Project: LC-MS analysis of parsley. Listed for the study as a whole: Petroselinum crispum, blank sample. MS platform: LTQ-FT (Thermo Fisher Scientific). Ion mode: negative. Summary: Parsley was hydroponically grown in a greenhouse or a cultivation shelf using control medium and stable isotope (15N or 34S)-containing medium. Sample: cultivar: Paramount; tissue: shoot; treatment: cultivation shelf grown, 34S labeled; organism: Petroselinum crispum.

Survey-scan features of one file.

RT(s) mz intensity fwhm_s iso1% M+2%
6202 443.242 7.0e4 140 20 36
6202 687.578 2.7e4 221 - -
6205 673.407 2.9e4 13 39 -
6207 797.462 4.4e4 15 45 26
6212 651.382 3.0e4 37 43 32
6215 661.411 6.1e4 37 40 9
6215 470.261 2.7e4 69 23 -
6215 809.508 2.7e4 14 45 -
6218 454.274 2.7e4 36 - -
6235 1245.837 5.6e4 14 122 -
6235 835.523 4.8e4 22 45 11
6235 645.416 2.5e4 17 38 8
6240 607.257 2.6e4 13 42 -
6240 809.508 2.3e4 22 54 -
6243 697.407 4.4e4 16 37 6
6248 945.517 7.3e4 34 - -
6261 907.545 5.9e4 18 54 16
6266 946.520 4.0e4 34 29 -
6269 1037.510 1.1e5 36 47 15
6269 1021.536 7.9e4 36 47 -
6272 1027.481 2.3e4 18 53 36
6282 327.291 7.3e4 15 16 -
6290 677.550 2.2e4 33 43 38
6297 265.148 5.8e4 19 - -
6312 513.140 9.9e4 12 27 -
6312 611.049 6.3e4 12 26 -
6312 703.060 3.5e4 8 30 -
6312 733.071 3.4e4 8 30 -
6312 679.152 2.7e4 12 30 -
6312 525.049 2.6e4 8 23 -
6312 557.130 2.5e4 12 32 -
